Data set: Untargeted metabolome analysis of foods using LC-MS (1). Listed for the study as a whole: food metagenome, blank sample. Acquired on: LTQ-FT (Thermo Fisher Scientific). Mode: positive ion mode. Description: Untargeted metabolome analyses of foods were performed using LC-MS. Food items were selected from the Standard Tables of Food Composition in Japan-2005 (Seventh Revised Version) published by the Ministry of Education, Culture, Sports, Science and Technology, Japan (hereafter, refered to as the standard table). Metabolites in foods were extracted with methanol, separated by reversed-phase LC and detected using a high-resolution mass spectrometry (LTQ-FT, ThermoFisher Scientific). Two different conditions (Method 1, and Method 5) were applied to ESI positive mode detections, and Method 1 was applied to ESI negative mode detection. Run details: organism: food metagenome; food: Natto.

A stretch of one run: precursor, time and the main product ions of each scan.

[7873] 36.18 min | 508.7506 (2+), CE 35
263.2212	4
284.1136	24
301.1712	25
358.8965	6
376.0820	5
454.3266	4
491.1830	9
492.0004	23
500.3666	33
619.4283	3
716.4073	100
717.4417	21
754.4389	5
841.3674	4

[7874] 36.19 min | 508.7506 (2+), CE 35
214.1895	6
284.1127	28
285.2285	4
301.1000	29
302.2240	3
358.7000	4
376.1537	3
491.6736	17
492.4837	8
500.2740	37
500.9374	13
716.4482	100
717.4282	40
718.4755	4

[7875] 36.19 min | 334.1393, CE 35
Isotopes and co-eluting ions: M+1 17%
140.9790	7
166.0733	5
168.9846	25
263.1783	17
316.1640	100

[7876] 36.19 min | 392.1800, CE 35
166.0615	3
183.0439	35
199.0351	9
211.0778	100
226.9949	42
243.1055	6
277.1629	5
279.1346	8
295.1644	8
374.2707	17

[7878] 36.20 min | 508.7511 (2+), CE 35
263.1411	3
284.0697	23
301.1427	25
358.9416	8
376.1879	8
490.3715	3
491.6656	21
492.3990	5
500.3629	34
716.4459	100
717.4027	21
737.3069	4
754.3480	4
841.4710	4

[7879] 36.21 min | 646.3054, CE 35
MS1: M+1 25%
399.1598	4
416.1682	19
462.2824	4
470.3105	12
480.2643	15
487.2530	15
497.2106	16
498.2112	33
515.2139	100
541.2155	8
554.0482	4
611.3833	5
628.3362	35
629.3655	6

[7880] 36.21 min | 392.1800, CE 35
166.1117	4
183.1601	36
199.1106	13
210.9923	100
227.0840	56
243.1005	8
277.1958	6
279.1952	8
295.1296	8
374.1283	22

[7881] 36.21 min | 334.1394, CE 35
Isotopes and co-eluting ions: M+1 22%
141.0301	4
166.0180	4
169.0036	16
219.0901	4
263.1960	11
316.1978	100

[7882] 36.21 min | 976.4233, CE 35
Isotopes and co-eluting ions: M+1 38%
440.2919	3
552.3910	4
569.3000	13
687.3192	4
704.3841	7
714.4249	7
715.4262	40
732.3917	100
958.5205	5

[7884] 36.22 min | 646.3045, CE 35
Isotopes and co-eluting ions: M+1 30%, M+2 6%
383.2021	4
399.1765	6
416.1872	19
470.2732	11
480.2203	12
487.2538	15
497.2213	17
498.2519	31
515.2143	100
541.2560	11
611.2594	6
627.4637	4
628.3668	23
629.3144	7

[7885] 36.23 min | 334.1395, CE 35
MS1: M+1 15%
141.0410	4
166.0627	4
168.9930	15
219.0815	3
263.1541	11
316.1004	100

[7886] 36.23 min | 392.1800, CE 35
183.1741	31
199.1273	13
210.9927	100
227.0900	70
243.0628	11
277.1512	7
279.1483	6
295.2023	8
374.2413	27

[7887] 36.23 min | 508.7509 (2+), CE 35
214.1157	5
284.1187	28
285.1726	4
301.0917	32
302.1705	4
358.7339	6
491.6456	12
492.3646	12
500.4560	48
716.4766	100
717.4604	50
718.5286	4
737.3685	4
841.3418	5

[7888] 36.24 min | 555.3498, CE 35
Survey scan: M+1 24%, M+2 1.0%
227.1142	4
244.1049	100
245.2047	13
343.2043	17
344.2955	4
538.3722	4

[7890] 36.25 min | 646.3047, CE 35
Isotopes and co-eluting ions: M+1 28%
399.1429	6
416.2327	19
470.2347	11
480.2447	15
487.3790	16
497.3560	19
498.2619	27
515.1625	100
541.2425	11
611.3112	7
628.2276	28
629.4438	7

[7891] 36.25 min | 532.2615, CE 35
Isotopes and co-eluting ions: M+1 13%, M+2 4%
302.1221	4
355.1498	20
373.2085	21
383.1094	56
401.2375	100
413.1373	3
496.2089	16
513.4867	16
514.2859	47

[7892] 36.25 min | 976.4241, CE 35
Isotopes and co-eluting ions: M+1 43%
569.2798	10
687.3943	3
704.4214	11
714.3163	6
715.3955	47
732.2969	100
958.4993	5

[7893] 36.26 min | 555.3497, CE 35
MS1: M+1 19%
227.1343	4
244.0964	100
245.1448	14
343.2183	18
344.2856	4

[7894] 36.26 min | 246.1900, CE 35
86.0043	100
87.0005	69
119.9145	4
131.9260	18
132.9887	9
200.0828	71
228.0280	51

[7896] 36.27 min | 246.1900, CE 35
85.9965	100
86.9110	75
120.0231	5
131.9443	16
133.0764	19
200.1937	62
228.1658	76

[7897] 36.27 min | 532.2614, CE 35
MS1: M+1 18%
302.1744	6
355.1451	21
373.2296	20
383.1037	53
401.1835	100
413.2202	4
468.0361	5
496.1616	14
513.4924	14
514.2745	50
522.6319	4

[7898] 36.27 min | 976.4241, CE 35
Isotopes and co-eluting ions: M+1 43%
440.3257	3
569.2827	10
687.3692	5
704.2880	6
715.2763	48
732.3043	100
829.5319	4
958.4326	6

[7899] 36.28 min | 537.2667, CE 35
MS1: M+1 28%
259.1360	11
260.1508	23
261.0664	21
277.2054	47
318.2789	11
377.2665	9
387.2214	32
390.1411	21
405.2361	70
434.2532	9
501.2527	11
502.3858	17
519.2633	100
520.2382	43

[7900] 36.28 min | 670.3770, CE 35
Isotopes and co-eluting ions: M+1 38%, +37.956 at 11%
371.2566	5
427.1870	9
527.4172	4
537.2197	4
538.3164	4
555.2444	100
653.4714	5

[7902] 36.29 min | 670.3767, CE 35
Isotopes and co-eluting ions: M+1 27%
371.2943	4
427.3813	8
527.3088	4
537.3445	4
538.3209	4
555.2838	100
652.6931	3
653.4250	4

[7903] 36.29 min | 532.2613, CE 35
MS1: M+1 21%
302.1615	6
355.2126	20
373.1425	18
383.1259	63
401.0966	100
468.0734	4
496.3541	14
513.4393	9
514.3349	49

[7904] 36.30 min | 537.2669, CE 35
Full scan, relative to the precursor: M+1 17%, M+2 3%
259.1441	12
260.1500	21
261.1343	18
277.0850	45
318.1629	7
377.2734	11
387.1709	32
390.1249	29
405.1753	74
424.3234	7
501.2457	15
502.3303	20
519.3389	100
520.3203	47

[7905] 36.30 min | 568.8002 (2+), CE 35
467.9559	9
476.8559	100
498.4258	4
509.3356	18
511.1072	6
559.7839	8
639.3681	6
752.4794	4
880.4529	4
952.5132	9

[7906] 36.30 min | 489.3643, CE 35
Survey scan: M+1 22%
254.8080	46
274.0881	33
280.3471	26
343.2478	50
365.3026	39
426.4690	55
432.8943	21
433.7340	34
447.2310	22
462.2506	24
472.3868	100
473.5160	45
477.7742	35
481.2274	75

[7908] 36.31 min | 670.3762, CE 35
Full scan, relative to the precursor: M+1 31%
371.1824	5
427.2697	8
527.4094	4
537.2684	4
538.3066	4
555.2633	100
653.3489	4

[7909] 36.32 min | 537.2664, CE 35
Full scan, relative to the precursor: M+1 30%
259.1125	16
260.1660	19
261.1201	18
277.0342	39
318.1663	9
377.1712	11
387.2428	30
390.0920	24
405.1420	71
424.2172	8
501.2673	14
502.2530	19
519.2581	100
520.2451	44

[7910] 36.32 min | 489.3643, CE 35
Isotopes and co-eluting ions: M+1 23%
314.0646	17
340.1448	10
341.2223	10
343.1305	21
359.3206	16
383.7769	64
407.4958	12
433.2628	26
436.2856	14
453.4498	14
454.3087	10
458.1125	10
472.3285	71
480.8712	100

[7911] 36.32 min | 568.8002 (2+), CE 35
468.0971	8
476.8559	100
498.3602	4
509.3143	22
511.0799	6
559.6816	7
639.4468	5
752.5820	3
952.5674	10

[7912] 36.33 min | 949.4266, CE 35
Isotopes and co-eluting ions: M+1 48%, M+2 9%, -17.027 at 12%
518.3536	31
660.3678	7
729.4317	10
738.3497	10
755.4035	100
756.2881	27
773.4062	86
812.3511	18
818.1442	11
830.3632	17
913.3500	11
930.8832	19
931.4984	72
932.5393	11

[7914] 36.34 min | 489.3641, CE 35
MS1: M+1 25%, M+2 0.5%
168.9362	27
262.0962	24
341.2273	35
359.0243	38
386.1640	30
401.7713	36
408.7913	25
425.2215	25
433.6680	45
441.1632	26
454.1727	34
472.3737	100
473.5019	23
481.0907	85

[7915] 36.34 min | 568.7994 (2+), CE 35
467.9781	8
476.8842	100
498.3539	5
509.3079	17
511.0275	5
559.7913	6
639.3500	6
752.4025	4
880.4182	3
952.6040	11

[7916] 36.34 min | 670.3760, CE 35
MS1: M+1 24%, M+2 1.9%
358.2614	3
371.2609	4
427.1780	7
527.3084	4
538.3463	5
555.2819	100
556.3079	42
653.3533	5

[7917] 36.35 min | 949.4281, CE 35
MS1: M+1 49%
518.2676	22
566.1004	6
642.2166	6
737.2937	10
738.3646	8
755.3471	73
756.4243	26
773.3527	75
812.4287	16
813.2526	6
830.5812	13
930.5022	7
931.4769	100
932.5993	25

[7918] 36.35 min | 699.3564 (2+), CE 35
313.2958	6
496.1215	16
543.1639	29
591.2497	11
600.1923	100
600.9095	10
633.3649	8
634.0770	8
681.4708	8
682.4409	6
1084.6741	35
1085.6010	34
1086.6494	7
1198.9194	7

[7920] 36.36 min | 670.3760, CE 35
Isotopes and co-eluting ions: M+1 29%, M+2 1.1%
371.2363	4
427.2404	6
527.4468	3
538.3606	3
555.2922	100
556.2761	23
653.2996	6

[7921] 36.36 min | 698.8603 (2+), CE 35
468.3076	5
496.2060	14
534.4520	5
543.2655	28
591.6695	10
600.2457	100
600.9787	8
633.6480	14
681.7070	11
1084.6624	29
1085.5942	41
1086.5895	7
1198.6584	6
1199.7361	6

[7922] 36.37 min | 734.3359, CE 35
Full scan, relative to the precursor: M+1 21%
445.2886	6
518.3047	29
530.3425	3
540.2955	16
558.2355	54
597.2903	7
615.3217	12
698.4589	6
716.2786	100

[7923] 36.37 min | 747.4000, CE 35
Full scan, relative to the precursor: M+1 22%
226.8992	29
244.2722	48
358.1753	44
391.2771	24
419.4423	18
459.4620	24
504.3583	100
521.2869	86
601.4744	34
615.8659	16
652.8134	20
682.8967	16
729.2875	52
730.4999	84

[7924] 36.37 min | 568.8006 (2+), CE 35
468.1524	6
476.9789	100
498.2862	4
509.3121	16
509.9539	4
559.9681	10
639.4495	5
952.5401	9
953.6315	3

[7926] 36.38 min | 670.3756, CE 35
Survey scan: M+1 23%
371.2312	4
427.1797	6
538.3200	4
555.2766	100
556.2899	29
653.3375	4

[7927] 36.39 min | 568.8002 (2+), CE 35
468.1651	7
476.9894	100
498.3474	3
509.5406	19
559.9307	8
639.3893	6
952.4860	8

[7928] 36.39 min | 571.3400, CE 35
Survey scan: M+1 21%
184.8893	5
217.0762	15
256.1454	19
288.2134	32
327.3413	22
355.1470	100
387.2903	5
478.1888	27
479.1287	6
497.6572	4
510.7070	5
552.5896	6
553.3828	12
561.5137	5

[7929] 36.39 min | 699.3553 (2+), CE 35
496.1656	18
497.2823	9
534.5506	8
543.3185	36
591.2325	14
600.2357	100
600.9886	16
625.1696	9
633.6522	14
681.7365	13
1084.6339	30
1085.6294	52
1086.7032	14
1199.6434	8

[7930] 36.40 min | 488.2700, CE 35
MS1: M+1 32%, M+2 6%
200.1494	7
227.9715	26
261.1794	36
276.1617	3
312.9134	8
341.2888	100
357.2082	11
373.2239	3
391.3724	4
470.3090	19
471.3305	9
479.4286	4

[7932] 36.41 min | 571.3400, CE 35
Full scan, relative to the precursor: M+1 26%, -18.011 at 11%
184.9094	3
217.1625	15
256.0364	22
288.2103	25
327.1574	24
355.2095	100
477.7626	8
478.4597	16
497.7452	3
510.8068	6
529.4911	4
552.5920	3
553.4530	6

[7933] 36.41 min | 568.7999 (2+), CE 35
468.0799	6
476.9843	100
498.3011	4
509.4589	19
511.0391	4
559.8893	8
639.3140	5
952.5259	7

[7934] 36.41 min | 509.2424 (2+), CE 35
214.1760	3
284.1605	24
301.1254	29
302.1380	4
359.1664	8
491.7009	5
492.3873	9
500.1131	10
500.8150	11
716.6340	21
717.4450	100
718.4876	18

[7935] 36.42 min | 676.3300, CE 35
341.2546	14
360.0837	20
374.2971	25
417.1677	50
440.2535	100
462.2859	33
480.2635	32
503.3566	13
559.3328	11
570.3447	21
577.3555	68
587.3032	61
657.5888	23
658.4266	40

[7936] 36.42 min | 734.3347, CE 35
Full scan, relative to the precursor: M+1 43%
445.1781	7
518.2790	28
530.3170	4
540.3040	15
558.2249	54
597.3153	8
615.3740	14
698.3347	8
716.2244	100

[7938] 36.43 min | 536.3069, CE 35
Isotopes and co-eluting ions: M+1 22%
249.1559	6
260.1350	95
277.1060	73
345.2216	19
390.0955	100
423.3466	10
518.2488	7
519.3005	3
526.7949	4
527.5528	4

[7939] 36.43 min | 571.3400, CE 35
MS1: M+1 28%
184.9917	4
217.0881	17
256.1100	19
288.2303	13
327.1221	26
355.1112	100
452.3051	3
477.6946	3
478.5591	9
511.0763	3
553.4764	7
561.6971	4
562.5908	4

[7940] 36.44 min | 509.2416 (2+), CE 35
214.1760	4
284.0418	22
301.1070	25
359.2393	7
491.3699	4
492.3900	10
500.2009	8
500.9193	12
716.5934	10
717.4427	100
718.4991	13

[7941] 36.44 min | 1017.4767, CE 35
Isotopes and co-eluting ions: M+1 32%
420.3229	5
455.2826	43
505.3842	24
610.5481	4
627.3337	3
699.5574	7
700.4562	5
717.5018	100
721.2404	3
738.3889	10
755.3310	12
982.4752	5
999.5493	20
1000.5508	16

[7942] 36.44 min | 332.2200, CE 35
138.1669	3
165.9480	6
173.1103	7
201.0988	100
233.0665	6
245.0049	8
278.2211	7
314.0347	31
323.0829	40

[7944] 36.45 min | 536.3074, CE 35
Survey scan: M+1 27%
243.0109	5
249.1308	6
260.1322	84
277.1379	80
345.1187	22
390.1191	100
423.3191	4
518.2969	9
519.2382	5

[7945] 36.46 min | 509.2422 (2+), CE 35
284.0942	22
301.0853	22
359.2380	8
492.3040	7
500.6235	12
717.3740	100
718.5316	8

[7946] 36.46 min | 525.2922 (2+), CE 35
426.3015	100
516.9147	4
851.5145	21

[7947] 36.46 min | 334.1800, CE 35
115.9715	26
120.0941	9
140.9957	30
166.0845	31
168.9510	100
173.1413	4
201.0338	17
202.0131	17
219.0242	42
263.1147	96
315.2289	13
316.1938	86
324.2246	11
325.0659	9

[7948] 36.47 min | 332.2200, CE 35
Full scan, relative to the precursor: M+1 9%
172.9687	7
200.9867	100
233.2477	5
296.1662	3
314.2272	27

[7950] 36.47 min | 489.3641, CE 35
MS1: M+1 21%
228.2487	27
243.0891	28
245.0650	27
261.1192	40
262.2195	24
340.0304	16
341.1617	39
342.2394	100
358.1571	53
453.1811	16
471.3015	99
472.4390	33
480.2133	54
483.0651	15

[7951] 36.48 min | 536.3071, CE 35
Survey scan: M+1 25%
249.1886	8
260.2121	83
277.1221	77
345.2247	19
390.0879	100
421.1861	3
423.3311	7
518.2840	11
519.3273	4
526.9026	4

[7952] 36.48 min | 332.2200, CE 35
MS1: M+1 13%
173.0654	9
200.9964	100
233.2014	5
245.1405	4
283.2745	3
296.1709	5
314.2874	29

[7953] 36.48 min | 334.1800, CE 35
115.9329	25
119.9652	13
141.0585	25
165.9793	42
168.9330	100
201.0429	11
202.1074	9
219.0587	31
221.1129	3
263.1206	86
316.0667	60
324.2247	7

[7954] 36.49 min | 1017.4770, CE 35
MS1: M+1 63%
420.3155	4
438.3339	5
455.3566	33
505.3762	22
610.2551	5
699.5055	7
700.3802	6
717.4487	100
720.9373	3
737.5283	3
738.4701	10
755.4630	7
999.4790	15
1000.6450	24

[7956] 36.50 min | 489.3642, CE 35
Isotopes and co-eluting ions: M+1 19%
242.8154	12
245.2102	98
324.1765	12
339.9391	12
341.2870	28
342.2080	50
358.2178	30
375.7030	13
427.3785	100
467.0449	14
471.3372	50
473.4665	29
480.0211	57
481.0027	17

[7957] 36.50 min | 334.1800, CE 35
115.9930	20
120.0031	7
141.0542	24
166.0739	31
168.9467	100
201.1338	9
202.0961	8
218.9672	23
263.1195	70
315.3748	4
316.1836	35
324.3970	5

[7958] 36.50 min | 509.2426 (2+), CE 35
214.2016	4
284.0817	24
301.0624	27
302.1957	3
359.4139	7
491.6801	3
492.5864	9
500.7333	18
501.3760	6
717.4483	100
718.5364	27

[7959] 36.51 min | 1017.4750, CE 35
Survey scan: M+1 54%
420.2920	5
437.2785	4
455.2710	37
505.3707	22
610.2887	6
699.4065	9
700.4366	10
717.5016	100
721.4941	9
738.3472	11
755.4751	10
982.3978	4
999.4800	14
1000.5089	21

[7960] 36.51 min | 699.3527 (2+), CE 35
543.3773	19
544.0511	9
591.7037	8
600.5289	100
634.0889	13
681.6226	6
682.6838	5
690.2879	5
873.5022	6
1084.8953	6
1085.6414	39
1086.6332	19
1199.7242	6
1200.7458	5

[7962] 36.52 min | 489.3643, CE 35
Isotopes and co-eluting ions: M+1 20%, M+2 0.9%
243.0506	16
245.1748	23
247.1211	34
262.1462	14
307.3248	19
330.3331	21
341.2244	24
342.3920	70
358.0249	65
376.3163	23
453.2024	20
471.2432	100
472.2906	24
481.0111	13

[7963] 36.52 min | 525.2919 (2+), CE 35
426.3068	100
516.6641	6
851.5023	23

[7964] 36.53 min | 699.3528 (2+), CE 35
313.1515	5
543.3609	22
544.0328	11
591.3085	6
592.0609	11
600.5441	100
634.0314	10
681.2707	4
682.1884	6
873.5718	5
1084.7859	6
1085.5781	40
1086.5884	27
1199.6492	6

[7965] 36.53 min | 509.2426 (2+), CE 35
284.1442	23
285.0858	4
301.0623	29
302.0890	4
359.3683	7
492.4853	9
500.9112	22
717.4389	100
718.4554	34

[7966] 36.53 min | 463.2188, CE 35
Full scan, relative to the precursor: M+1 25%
165.9808	4
168.9855	8
203.0441	21
227.0998	4
231.0224	13
259.1324	7
277.0878	100
280.1360	11
295.1537	17
298.1196	65
392.2868	45
417.2906	7
444.7613	11
445.4056	15

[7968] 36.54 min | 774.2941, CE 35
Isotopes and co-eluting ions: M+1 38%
447.2044	12
464.1596	29
530.1064	11
540.2880	16
557.4166	13
558.3060	57
575.2377	76
576.2846	43
593.2548	100
657.3002	11
738.2570	15
739.3037	12
756.2652	51
757.3411	27

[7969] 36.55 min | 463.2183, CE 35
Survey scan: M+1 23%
140.9220	4
168.9216	15
203.0747	19
227.1005	5
231.0778	14
259.1083	6
277.1618	100
280.2643	9
295.1288	13
298.1257	70
392.2902	51
417.3502	7
445.3458	26
454.0781	8

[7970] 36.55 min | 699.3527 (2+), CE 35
313.1514	6
543.3848	18
544.0117	9
591.6606	11
600.5416	100
601.4409	4
633.7249	5
634.4772	4
682.3209	5
873.5456	5
988.5986	3
1085.4902	43
1086.5992	23
1199.6759	8

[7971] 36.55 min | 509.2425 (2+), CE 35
284.1575	22
285.1768	3
301.1222	29
302.0994	4
359.3360	12
492.2571	6
500.9095	21
717.4277	100
718.4432	35

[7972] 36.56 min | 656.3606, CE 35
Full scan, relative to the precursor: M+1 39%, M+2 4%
228.1080	6
245.1489	39
299.2455	36
367.2123	7
384.2245	26
394.3048	3
395.2118	5
412.1531	100
509.4373	3
638.4517	4

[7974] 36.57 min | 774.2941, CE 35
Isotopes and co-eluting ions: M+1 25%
446.2931	10
447.2055	11
464.1941	27
530.3301	11
540.2592	14
557.3891	17
558.3151	54
575.2912	80
576.3604	36
593.2598	100
738.2583	9
739.3116	13
756.2498	39
757.4058	26

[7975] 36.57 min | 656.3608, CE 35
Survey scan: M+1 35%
228.1926	4
245.1472	32
299.1376	37
367.2186	5
384.2223	22
394.2628	3
395.1480	6
412.1733	100
509.3467	3
638.3168	4
639.1878	4

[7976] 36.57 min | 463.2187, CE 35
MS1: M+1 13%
169.0069	17
203.0556	20
227.1365	6
231.1943	13
277.1049	100
280.2479	10
295.1296	20
298.1997	80
316.2251	7
392.3394	55
402.1434	6
417.2953	8
444.3364	8
445.2699	29

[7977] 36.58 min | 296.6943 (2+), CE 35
119.9850	13
150.0273	10
156.0378	8
199.0797	19
227.0311	64
251.1782	9
279.1339	4
366.2144	100
367.2433	4
479.2899	15

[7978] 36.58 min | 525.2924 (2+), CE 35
426.3208	100
516.8900	5
851.5340	19

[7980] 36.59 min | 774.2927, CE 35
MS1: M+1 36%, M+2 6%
446.1753	13
447.1727	18
464.1988	27
540.2783	15
557.2070	13
558.3022	51
575.2303	84
576.2795	48
593.3133	100
738.3405	12
739.3978	15
755.7441	11
756.4283	27
757.4717	23

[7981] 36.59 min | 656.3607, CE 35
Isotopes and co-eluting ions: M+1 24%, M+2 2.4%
228.1306	5
245.1459	35
299.1612	37
358.3516	3
367.2241	6
384.1851	24
394.1937	4
395.2144	5
412.2289	100
638.3555	3
